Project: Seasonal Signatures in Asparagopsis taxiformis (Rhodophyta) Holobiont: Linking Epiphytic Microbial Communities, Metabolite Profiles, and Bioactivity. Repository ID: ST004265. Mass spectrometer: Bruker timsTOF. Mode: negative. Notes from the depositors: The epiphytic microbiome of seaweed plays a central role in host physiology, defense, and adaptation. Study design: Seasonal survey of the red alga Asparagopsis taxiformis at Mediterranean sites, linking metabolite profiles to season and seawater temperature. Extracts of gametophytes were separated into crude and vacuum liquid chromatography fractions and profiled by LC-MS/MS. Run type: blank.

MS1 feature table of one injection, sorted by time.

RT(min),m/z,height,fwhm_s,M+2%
6.19,144.9651,1.5e3,47,-
6.19,355.8733,1.4e3,9,-
6.28,243.1973,1.4e3,8,-
6.32,562.7993,1.5e3,41,-
6.38,416.8992,1.5e3,49,-
6.45,256.9275,1.2e3,10,-
6.47,628.7705,1.4e3,34,-
6.47,355.8734,1.4e3,14,-
6.51,328.8876,1.1e3,6,-
6.52,401.8713,1.5e3,17,-
6.54,116.9609,1.4e3,12,-
6.56,718.7610,1.5e3,32,-
6.56,670.7556,1.5e3,39,-
6.58,184.9678,1.3e3,10,-
6.60,224.9076,1.3e3,10,-
6.60,362.8903,1.1e3,11,-
6.73,291.1979,1.1e3,5,-
6.89,718.7612,1.3e3,18,-
6.96,401.8716,1.3e3,11,-
6.96,288.8861,1.2e3,11,-
7.00,562.7989,1.4e3,24,-
7.01,144.9652,1.5e3,12,-
7.03,351.1621,1.4e3,5,-
7.07,399.2751,1.2e3,5,-
7.15,416.8992,1.5e3,39,-
7.15,296.9195,1.5e3,49,-
7.18,267.1968,1.2e3,7,-
7.20,399.1747,1.4e3,5,-
7.26,295.2285,1.5e3,12,-
7.30,718.7608,1.2e3,11,-
7.38,119.9470,1.4e3,13,-
7.38,562.7994,1.2e3,12,-
7.43,248.8956,1.2e3,8,-
7.66,144.9649,1.4e3,19,-
7.66,194.9058,1.3e3,10,-
7.71,204.9710,1.4e3,33,-
7.75,475.1787,1.5e3,55,-
7.81,394.8516,1.3e3,12,-
7.89,321.2420,1.5e3,5,-
7.91,141.0173,1.3e3,10,-
7.93,400.8259,1.4e3,42,-
7.93,246.9427,1.2e3,9,-
8.01,354.8599,1.4e3,49,-
8.01,116.9726,1.3e3,10,-
8.05,310.9345,1.4e3,7,-
8.07,116.9623,1.5e3,37,-
8.12,271.2284,1.1e3,7,-
8.17,365.2360,1.4e3,4,-
8.19,248.8953,1.3e3,32,-
8.19,218.9501,1.2e3,8,-
8.24,270.9426,1.1e3,10,-
8.41,311.2597,1.2e3,8,-
8.53,535.2119,1.5e3,17,-
8.53,144.9649,1.4e3,37,-
8.57,702.5971,1.4e3,17,-
8.59,116.9624,1.3e3,7,-
8.61,325.2747,1.3e3,14,-
8.61,277.2181,1.2e3,5,-
8.63,489.2683,1.4e3,20,-
8.69,732.5910,1.5e3,18,-
8.69,116.9723,1.2e3,15,-
8.72,495.3673,1.4e3,35,-
8.74,225.1860,1.2e3,11,-
8.74,430.2488,1.2e3,11,-
8.78,236.1056,1.3e3,18,-
8.90,495.1927,1.5e3,11,-
8.96,629.5096,1.4e3,8,-
8.98,383.1894,1.5e3,10,-
8.98,367.2482,1.5e3,9,-
9.00,368.2420,1.5e3,7,-
9.05,513.3943,1.3e3,16,-
9.07,221.0673,1.2e3,30,-
9.12,469.2360,1.5e3,15,-
9.19,347.2988,1.3e3,27,-
9.26,354.3473,1.4e3,11,-
9.33,528.0277,1.2e3,15,-
9.38,271.2282,1.5e3,47,-
9.41,703.2981,1.5e3,17,-
9.41,421.1490,1.3e3,19,-
9.47,612.3299,1.2e3,14,-
9.50,640.3031,1.4e3,10,-
9.53,476.2749,1.5e3,17,-
9.53,443.1415,1.3e3,34,-
9.53,470.2605,1.2e3,13,-
9.55,351.2029,1.5e3,21,-
9.59,499.3633,1.3e3,5,-
9.59,513.2380,1.2e3,27,-
9.63,144.9920,1.3e3,17,-
9.81,719.3179,1.3e3,10,-
9.85,395.3528,1.3e3,14,-
9.90,269.2124,1.1e3,9,-
9.92,591.3361,1.2e3,9,-
10.09,410.4090,1.2e3,13,-
10.14,710.2637,1.5e3,5,-
10.14,668.3171,1.5e3,5,-
10.14,366.1656,1.2e3,21,-
10.27,591.3370,1.3e3,15,-
10.29,101.9338,1.2e3,20,-
10.32,421.1484,1.5e3,21,-
10.34,795.5613,1.4e3,7,-
10.36,446.2421,1.2e3,21,-
10.44,629.4959,1.2e3,9,-
10.44,596.3913,1.1e3,15,-
10.51,509.4572,1.5e3,20,-
10.51,224.8036,1.4e3,13,-
10.51,514.3610,1.2e3,11,-
10.57,394.3684,1.3e3,7,-
10.60,417.3405,1.3e3,33,-
10.65,516.2859,1.4e3,25,-
10.67,701.3258,1.4e3,6,-
10.79,489.3736,1.4e3,9,-
10.82,441.2627,1.5e3,30,-
10.82,977.4609,1.4e3,11,-
10.82,708.2517,1.3e3,15,-
10.86,915.5982,1.4e3,32,-
10.86,732.5935,1.3e3,22,-
10.89,723.4973,1.5e3,19,-
10.89,669.4070,1.5e3,37,-
10.92,501.4157,1.5e3,68,-
10.92,729.6292,1.5e3,17,-
10.92,269.2126,1.4e3,31,-
10.92,700.6017,1.4e3,16,-
10.92,555.2665,1.3e3,16,-
10.92,325.1851,1.3e3,13,-
10.92,736.5292,1.3e3,19,-
10.95,421.1489,1.5e3,49,-
10.95,311.1691,1.5e3,29,-
10.95,627.4850,1.5e3,9,-
10.95,755.4260,1.5e3,15,-
10.95,591.4309,1.4e3,29,-
10.95,199.1707,1.3e3,9,-
10.95,665.5363,1.1e3,17,-
10.98,645.5122,1.5e3,35,-
10.98,596.3924,1.4e3,24,-
10.98,294.1797,1.4e3,22,-
10.98,553.3119,1.3e3,19,-
11.01,662.5497,1.5e3,17,-
11.01,773.5332,1.3e3,27,-
11.01,232.9251,1.3e3,12,-
11.04,626.5725,1.3e3,12,-
11.04,236.1059,1.2e3,15,-
11.07,536.3541,1.3e3,19,-
11.07,134.8656,1.2e3,21,-
11.09,625.4694,1.2e3,8,-
11.17,479.4472,1.4e3,9,-
11.28,677.2838,1.3e3,6,-
11.40,587.3822,1.4e3,6,-
11.62,232.9248,1.5e3,19,-
11.62,127.0015,1.2e3,9,-
11.68,240.9084,1.4e3,4,-
11.70,119.9246,1.4e3,4,-
11.70,100.9679,1.2e3,5,-
11.71,278.8726,1.5e3,6,-
11.73,277.8748,1.5e3,9,-
11.75,424.7867,1.5e3,5,-
11.87,340.8404,1.4e3,17,-
11.96,226.8305,1.5e3,30,-
11.98,474.8487,1.4e3,16,-
11.98,362.8224,1.2e3,5,-
11.99,318.8582,1.4e3,16,-
12.01,242.8733,1.5e3,9,-
12.03,236.8708,1.4e3,9,-
12.05,464.7713,1.5e3,17,-
12.05,161.8942,1.4e3,8,-
12.05,355.8742,1.4e3,12,-
12.05,373.8853,1.3e3,11,-
12.05,734.7351,1.2e3,9,-
12.07,540.8216,1.5e3,20,-
12.07,840.6988,1.3e3,15,-
12.07,652.7894,1.3e3,12,-
12.09,164.8957,1.5e3,9,-
12.09,630.7817,1.4e3,14,-
12.09,239.8712,1.3e3,10,-
12.09,496.7957,1.3e3,8,-
12.09,738.7581,1.2e3,8,-
12.11,758.7513,1.2e3,10,-
12.13,395.8501,1.2e3,8,-
12.14,428.8598,1.3e3,10,-
12.16,442.7888,1.5e3,9,-
12.16,204.9706,1.3e3,9,-
12.18,429.8479,1.4e3,11,-
12.21,555.8094,1.3e3,13,-
12.23,270.9430,1.4e3,27,-
12.23,428.8338,1.4e3,29,-
12.25,323.8842,1.5e3,13,-
12.25,482.8301,1.2e3,8,-
12.26,410.8644,1.4e3,15,-
12.30,566.7218,1.3e3,7,-
12.35,424.7979,1.4e3,15,-
12.37,402.8140,1.3e3,21,-
12.43,384.8230,1.4e3,21,-
12.47,444.7848,1.4e3,17,-
12.50,582.7336,1.5e3,51,-
12.50,342.8367,1.3e3,11,-
12.57,524.7507,1.5e3,28,-
12.57,484.7759,1.4e3,12,-
12.64,380.8496,1.2e3,13,-
12.66,115.0036,1.4e3,24,-
12.66,542.7464,1.3e3,12,-
12.67,522.7589,1.4e3,30,-
12.73,520.7775,1.3e3,12,-
12.74,379.8271,1.4e3,11,-
12.78,421.8076,1.1e3,12,-
12.88,336.8873,1.4e3,15,-
12.91,379.8270,1.5e3,19,-
12.93,540.7728,1.5e3,14,-
12.95,238.9107,1.2e3,16,-
13.07,498.7966,1.2e3,12,-
13.10,300.8668,1.5e3,55,-
13.12,219.8938,1.5e3,47,-
13.15,438.8346,1.4e3,16,-
13.29,560.7496,1.2e3,17,-
13.36,500.7762,1.1e3,5,-
13.38,362.8398,1.2e3,13,-
13.41,340.8785,1.3e3,17,-
13.48,582.7357,1.1e3,7,-
13.55,136.9620,1.3e3,7,-
13.69,380.8339,1.3e3,7,-
13.69,220.9178,1.1e3,11,-
13.81,392.8551,1.5e3,7,-
13.85,458.8261,1.3e3,13,-
13.86,456.8353,1.4e3,15,-
13.86,195.9059,1.4e3,30,-
13.88,350.8398,1.4e3,13,-
14.02,392.8547,1.4e3,11,-
14.35,443.1416,1.4e3,30,-
14.37,116.9724,1.1e3,7,-
14.40,194.9400,1.4e3,4,-
14.40,115.9208,1.2e3,5,-
14.45,465.2240,1.4e3,25,-
14.45,512.3623,1.4e3,8,-
14.45,419.1522,1.3e3,13,-
14.45,495.3675,1.2e3,9,-
14.47,221.0675,1.2e3,11,-
14.52,653.4591,1.5e3,13,-
14.55,701.5935,1.3e3,22,-
14.57,115.9211,1.2e3,6,-
14.73,156.9212,1.4e3,20,-
14.82,508.0555,1.1e3,6,-
14.83,340.8416,1.3e3,8,-
14.87,118.9424,1.5e3,10,-
